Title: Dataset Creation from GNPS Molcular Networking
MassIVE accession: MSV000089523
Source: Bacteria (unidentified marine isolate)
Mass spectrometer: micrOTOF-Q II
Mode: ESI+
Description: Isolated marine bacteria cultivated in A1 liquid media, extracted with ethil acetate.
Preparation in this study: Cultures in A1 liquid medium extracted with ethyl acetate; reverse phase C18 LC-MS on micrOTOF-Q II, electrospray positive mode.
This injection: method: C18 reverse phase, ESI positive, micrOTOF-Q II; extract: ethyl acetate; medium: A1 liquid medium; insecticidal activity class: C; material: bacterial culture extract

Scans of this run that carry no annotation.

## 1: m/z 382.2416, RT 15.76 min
364.220 100
275.195 85
348.218 75
274.219 63
120.040 58
380.319 50
95.084 49
294.242 49
118.069 44
105.075 42
159.068 37
347.277 34
94.060 34
276.243 32
283.177 31
349.203 31
107.085 30
184.077 30
293.195 28
121.039 28
146.095 28
368.232 27
128.059 27
315.179 26
365.200 26
109.103 25
296.262 25
99.083 25

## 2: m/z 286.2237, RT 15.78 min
95.081 100
109.100 72
268.227 30
105.071 26
107.088 26
135.115 23
93.064 22
251.200 21
91.049 20
121.100 14
269.231 12
125.099 12
133.096 12
252.204 10
106.079 10
96.086 9
123.117 8
119.091 8
137.130 7
94.070 6
151.109 6
111.097 5
131.083 5
139.117 5
101.063 5
136.123 4
234.192 4
117.067 4

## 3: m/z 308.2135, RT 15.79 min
275.198 100
105.069 50
107.077 38
293.210 37
292.225 32
91.050 24
306.248 22
119.087 21
121.091 20
117.071 19
109.103 19
289.220 17
133.102 16
95.079 16
115.056 15
103.055 15
129.067 11
111.078 10
257.201 10
274.221 10
106.064 9
131.072 8
273.182 8
108.090 8
93.063 8
137.101 7
145.093 7
120.042 7

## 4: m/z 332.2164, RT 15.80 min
332.217 100
298.183 5
295.244 4
299.209 4
277.242 4
306.100 3
297.240 3
267.201 3
105.073 3
132.039 3
104.049 2
313.242 2
109.100 2
268.215 2
287.076 2
281.188 2
260.222 2
91.049 2
305.093 2
95.077 2
268.103 2
262.127 1
294.256 1
107.081 1
111.109 1
258.078 1
296.265 1
279.214 1

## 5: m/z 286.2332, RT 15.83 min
95.082 100
109.101 90
107.083 32
105.068 27
121.099 25
123.113 24
91.050 23
135.116 19
93.065 19
119.083 15
96.085 15
268.227 14
251.204 14
133.102 14
97.067 12
110.101 9
117.069 6
111.095 6
269.217 6
149.131 5
99.075 5
147.115 5
137.117 4
92.054 4
94.070 4
103.051 4
129.064 4
134.106 3

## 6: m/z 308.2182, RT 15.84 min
308.219 100
275.203 12
105.068 4
91.051 3
107.081 3
293.212 3
257.181 2
119.087 2
121.094 2
131.076 1
115.052 1
93.067 1
292.222 1
109.104 1
95.084 1
111.080 1
135.112 1
123.074 1
290.206 1
132.045 1
149.101 1
306.238 1
117.063 1
163.104 1
155.086 1
97.059 1
109.055 1
96.085 1

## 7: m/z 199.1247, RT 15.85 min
121.072 100
128.062 94
107.059 64
116.052 41
199.124 40
139.087 38
115.052 38
91.049 28
108.063 28
129.060 26
103.050 22
130.070 18
102.044 18
92.050 15
117.061 14
122.079 14
183.097 14
155.066 13
145.066 12
168.045 10
115.920 9
97.009 8
169.072 8
96.070 8
184.092 8
105.052 7
140.058 7
94.059 7

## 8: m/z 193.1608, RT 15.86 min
91.049 100
119.048 64
95.084 36
108.087 33
122.107 33
93.063 29
130.067 27
117.079 24
107.078 22
109.130 12
106.929 10
92.045 10

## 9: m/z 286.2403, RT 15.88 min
95.082 100
109.100 96
107.084 34
121.099 32
105.068 28
123.114 28
91.050 22
135.116 22
93.066 18
119.083 16
111.083 14
251.201 12
133.100 12
97.066 11
149.131 11
110.104 8
161.132 8
125.095 8
96.085 7
145.099 7
117.068 6
131.084 5
252.201 5
268.226 4
139.109 4
108.087 4
159.114 3
120.088 3

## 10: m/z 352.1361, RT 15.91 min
120.042 100
148.037 60
146.055 29
130.025 22
306.134 22
92.043 19
337.190 12
333.248 12
104.046 11
132.049 11
138.053 10
110.056 10
268.087 10
350.282 9
319.196 9
288.112 9
105.046 8
194.045 7
109.080 7
334.122 7
176.033 7
307.137 6
158.066 5
118.059 5
160.077 5
121.100 5
334.278 5
316.134 5

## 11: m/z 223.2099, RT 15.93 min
95.082 100
107.083 55
105.062 36
109.100 34
97.067 32
91.051 30
111.081 28
100.070 23
103.057 22
121.076 17
123.112 17
146.055 15
128.133 12
189.172 12
99.077 11
92.057 11
113.092 11
110.104 10
98.098 10
104.061 10
165.057 10
93.064 8
133.095 7
133.890 7
98.042 4
90.997 3

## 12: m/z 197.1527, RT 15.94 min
95.081 100
109.098 48
128.061 34
121.082 27
105.070 26
107.042 23
115.039 18
155.048 18
158.143 16
127.111 15
150.136 14
140.065 14
98.051 12
99.076 12
103.053 12
117.059 12
139.080 12
91.049 12
113.056 12
135.082 11
108.082 11
89.033 10
169.210 10
118.055 9
96.077 7
72.035 6
111.049 6
136.052 4

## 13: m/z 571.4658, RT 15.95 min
286.238 100
268.227 58
109.100 24
287.240 22
269.220 21
95.081 20
121.099 13
107.083 10
135.115 8
123.114 6
251.202 6
105.068 5
119.083 5
133.100 4
111.083 4
93.066 4
97.063 4
270.218 3
161.133 3
149.132 3

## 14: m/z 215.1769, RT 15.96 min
95.081 100
169.163 86
93.069 42
109.107 42
127.110 41
105.076 26
96.082 21
108.058 17
97.010 15
91.048 15
111.111 14
97.097 13
117.051 13
128.057 12
111.151 11
121.094 11
115.054 10
96.030 5
109.027 5
129.982 4
170.074 4
94.989 4
110.093 4
110.150 3
123.032 3
170.981 3

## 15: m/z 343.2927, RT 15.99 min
240.232 100
109.101 74
95.079 54
327.204 53
291.205 29
275.205 22
107.084 22
241.233 21
105.074 17
292.205 16
329.191 15
94.067 14
132.078 14
298.212 14
264.219 14
104.044 13
103.051 13
256.213 13
263.214 13
271.085 13
301.123 13
93.063 12
97.095 12
113.086 12
271.257 12
132.969 12
306.245 12
101.061 11

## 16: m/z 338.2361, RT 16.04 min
338.232 100
336.248 14
323.270 2
321.218 2
291.207 1
322.202 1
115.086 1
109.079 1
303.225 1
107.077 1
336.079 1
95.083 1
315.123 1
193.234 1
106.110 1
149.100 1
293.197 1
124.082 1
269.135 1
117.066 1
319.213 1
282.865 1
292.214 1
229.076 1
275.147 1
322.114 1
110.998 1
130.061 1

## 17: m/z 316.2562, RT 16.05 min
109.099 100
95.082 91
123.115 54
280.262 49
263.234 47
105.068 45
91.050 42
107.083 41
121.103 33
100.071 29
114.094 26
128.108 22
133.100 22
137.124 18
119.083 17
298.239 15
93.067 14
96.084 12
135.114 12
147.113 12
111.085 11
97.075 10
120.086 10
106.076 10
124.119 9
113.091 9
92.052 9
125.100 9

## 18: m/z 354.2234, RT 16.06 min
337.278 100
352.241 73
275.200 63
105.071 60
319.269 50
119.082 44
354.226 35
338.259 32
120.043 31
91.049 30
257.181 29
320.245 26
317.208 26
106.075 22
115.072 22
293.226 21
110.102 20
117.085 20
352.133 16
295.272 16
94.080 15
278.241 15
129.067 15
107.091 14
94.029 13
292.161 11
95.091 10
109.096 10

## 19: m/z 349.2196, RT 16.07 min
277.215 100
294.243 33
105.068 25
107.084 18
120.046 15
278.222 14
330.223 11
259.220 10
91.051 10
331.220 8
95.079 7
295.241 7
333.252 7
332.203 7
121.099 6
315.190 6
313.201 5
135.116 5
276.230 5
103.050 5
314.201 5
316.223 4
318.189 4
133.095 4
93.073 3
92.052 3

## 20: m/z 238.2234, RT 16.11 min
109.099 100
95.082 80
105.070 40
107.084 36
123.113 35
91.049 32
121.099 26
119.084 24
97.069 23
98.058 20
133.099 16
100.075 14
111.106 13
93.067 13
114.092 13
96.086 11
135.113 9
128.106 7
117.067 6
126.090 6
147.121 6
165.122 6
110.104 5
112.084 5
106.070 5
151.113 5
94.066 4
108.094 4

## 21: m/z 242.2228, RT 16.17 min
109.101 100
95.082 99
123.115 40
97.097 23
107.085 19
110.103 10
96.085 9
115.110 9
133.100 8
93.066 7
105.069 6
121.098 6
91.050 6
149.132 6
125.095 5
179.180 5
147.115 5
137.131 5
124.119 4
111.099 4
119.083 4
113.094 4

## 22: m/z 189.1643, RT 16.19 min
91.049 100
105.069 74
115.046 57
95.078 51
107.090 35
133.093 25
119.083 19
147.111 18
106.109 18
130.039 17
103.057 14
117.079 9
131.892 9
105.010 9
96.035 5
119.981 5

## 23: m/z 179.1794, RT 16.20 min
95.080 100
105.066 25
143.056 23
123.109 20
91.048 19
92.055 18
120.071 16
109.099 14
110.118 14
110.992 10
162.049 8

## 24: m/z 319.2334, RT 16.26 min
319.235 100
107.077 5
317.112 3
304.183 3
105.062 3
279.099 3
259.126 3
265.213 3
110.093 3
299.061 2
156.094 2
108.082 2
270.253 2
170.907 2
281.271 2
260.151 2
282.220 2
285.203 2
96.093 1
274.132 1
271.030 1
269.131 1
271.301 1
285.858 1
297.824 1
316.885 1
272.789 1
126.060 1

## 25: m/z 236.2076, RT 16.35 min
107.078 100
95.079 72
109.097 64
123.110 64
121.095 58
103.052 56
110.098 51
111.129 41
93.067 41
94.065 37
105.056 37
122.107 36
104.058 36
96.081 29
97.062 28
117.067 25
219.170 23
124.153 12
90.991 11
112.030 11
91.049 10
116.934 7
179.099 6

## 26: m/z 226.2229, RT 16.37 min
95.082 100
109.101 85
100.075 65
114.089 64
107.085 60
126.037 54
93.065 50
97.086 43
111.088 41
121.098 36
135.115 29
91.051 23
99.023 23
105.071 20
128.108 19
98.103 14
125.106 11
112.082 11
115.090 10
123.111 10
142.121 8
110.108 8
99.079 8
149.152 8
136.128 7
153.132 7
92.051 6
127.116 6

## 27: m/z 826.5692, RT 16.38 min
272.219 100
273.223 44
357.276 24
358.276 16
254.212 14
375.286 10
109.097 8
226.212 7
274.224 7
376.295 6
359.291 6
255.226 5
114.093 4
97.062 4
556.364 3
340.265 3
275.225 3

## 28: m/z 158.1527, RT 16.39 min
102.088 100
103.052 23
100.083 22
104.021 5

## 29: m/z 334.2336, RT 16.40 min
334.233 100
318.098 1
299.212 1
300.163 1
332.652 1
107.080 1
292.084 1
122.051 1
317.702 1
316.669 1
278.221 1
317.208 1
128.047 1
119.051 1
280.253 1
263.182 1
315.183 1

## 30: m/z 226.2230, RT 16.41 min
97.096 100
100.073 86
95.080 75
109.097 63
111.110 40
91.050 37
121.098 36
114.093 36
126.033 35
93.068 31
125.118 24
107.079 22
105.067 20
96.081 16
99.022 12
108.096 9
113.021 8
128.100 8
99.073 7
87.061 7
98.101 7
135.112 6
114.861 6
124.092 6
165.163 6
123.126 6
119.110 5
129.096 5
